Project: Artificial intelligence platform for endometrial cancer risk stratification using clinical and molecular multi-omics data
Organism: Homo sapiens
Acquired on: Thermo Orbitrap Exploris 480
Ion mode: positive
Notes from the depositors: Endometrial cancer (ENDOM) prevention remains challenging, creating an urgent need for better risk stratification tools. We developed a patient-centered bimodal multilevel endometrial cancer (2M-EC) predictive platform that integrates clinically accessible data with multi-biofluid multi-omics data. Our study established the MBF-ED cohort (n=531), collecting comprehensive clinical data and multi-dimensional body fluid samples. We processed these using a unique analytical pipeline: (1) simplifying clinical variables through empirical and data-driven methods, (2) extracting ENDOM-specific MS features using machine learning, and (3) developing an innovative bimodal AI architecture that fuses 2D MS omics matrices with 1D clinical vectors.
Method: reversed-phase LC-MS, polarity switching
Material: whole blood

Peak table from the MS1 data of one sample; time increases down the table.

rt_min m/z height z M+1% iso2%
4.16 209.115 1.6e6 - - -
4.16 107.086 6.4e5 - - -
4.16 279.170 4.4e5 - - -
4.17 157.170 7.1e5 1 13 -
4.17 177.050 4.9e5 - - -
4.18 104.992 1.9e6 - - -
4.18 88.023 1.7e6 - - -
4.18 97.991 1.7e6 - - -
4.18 377.145 1.2e6 - - -
4.18 113.964 8.0e5 - - -
4.18 81.521 7.7e5 - - -
4.18 538.781 7.2e5 - - -
4.18 564.319 6.3e5 2 61 -
4.18 538.530 5.8e5 2 107 -
4.19 79.018 6.2e6 - - -
4.19 74.060 3.0e6 - - -
4.19 71.029 2.1e6 - - -
4.19 717.704 6.9e5 3 120 -
4.19 340.259 4.4e5 - - -
4.19 362.241 4.3e5 - - -
4.21 564.359 3.5e6 1 30 -
4.21 102.091 1.9e6 - - -
4.21 569.314 8.0e5 1 33 -
4.21 243.134 6.4e5 - - -
4.22 246.124 7.4e5 - - -
4.23 643.332 4.5e6 2 68 -
4.23 378.146 9.5e5 - - -
4.23 654.322 6.9e5 2 81 -
4.24 70.013 3.1e6 - - -
4.24 347.124 7.7e5 - - -
4.24 549.788 6.0e5 2 56 -
4.24 199.001 4.3e5 - - -
4.26 608.385 2.5e6 1 33 6
4.26 613.340 4.9e5 - - -
4.27 70.013 3.1e6 - - -
4.27 123.117 1.8e6 1 12 -
4.27 483.924 7.7e5 3 62 -
4.27 725.383 6.6e5 2 78 -
4.28 90.526 2.8e6 - - -
4.28 84.081 2.0e6 - - -
4.28 104.992 1.9e6 - - -
4.28 102.091 1.9e6 - - -
4.28 114.128 1.6e6 - - -
4.28 160.133 1.2e6 - - -
4.28 107.086 1.1e6 - - -
4.30 586.285 5.9e5 2 79 -
4.30 151.112 4.3e5 - - -
4.32 88.112 3.6e6 - - -
4.32 652.411 1.7e6 1 24 -
4.32 209.078 6.8e5 - - -
4.34 70.013 2.9e6 - - -
4.34 123.080 5.0e5 - - -
4.35 219.084 1.9e6 - - -
4.36 696.437 1.1e6 1 36 -
4.36 743.393 5.6e5 - - -
4.37 74.060 3.2e6 - - -
4.37 120.081 1.2e6 1 14 -
4.37 109.065 4.4e5 - - -
4.38 79.018 5.6e6 - - -
4.38 88.112 3.7e6 - - -
4.38 102.091 2.0e6 - - -
4.38 238.045 1.2e6 1 13 -
4.38 141.005 7.6e5 - - -
4.38 279.170 4.2e5 - - -
4.39 166.086 4.4e5 - - -
4.40 403.255 9.0e5 1 21 -
4.40 740.463 7.4e5 1 34 -
4.42 71.029 1.9e6 - - -
4.43 134.060 1.1e6 - - -
4.44 257.981 1.4e6 - - -
4.44 480.213 8.3e5 1 28 -
4.44 784.489 4.5e5 - - -
4.45 207.099 1.0e6 - - -
4.45 167.107 9.2e5 - - -
4.45 139.112 7.4e5 - - -
4.45 121.101 6.7e5 - - -
4.45 107.086 6.0e5 - - -
4.45 632.301 5.4e5 2 56 -
4.45 392.749 4.3e5 - - -
4.45 861.135 4.2e5 2 96 -
4.45 313.154 4.1e5 - - -
4.46 104.992 6.3e6 - - -
4.46 268.999 4.0e6 - - -
4.46 186.995 3.2e6 - - -
4.46 80.948 2.6e6 - - -
4.46 244.954 1.2e6 - - -
4.46 96.922 1.2e6 - - -
4.46 135.003 9.5e5 - - -
4.46 675.006 6.9e5 3 111 -
4.46 260.928 5.2e5 - - -
4.47 229.008 5.1e6 1 9 -
4.47 768.849 1.4e6 2 76 -
4.47 282.029 1.3e6 - - -
4.47 112.896 8.1e5 - - -
4.47 244.982 7.6e5 - - -
4.47 266.051 6.1e5 - - -
4.47 264.018 4.5e5 - - -
4.47 304.994 4.3e5 - - -
4.47 185.044 4.3e5 - - -
4.48 423.275 4.6e5 2 37 -
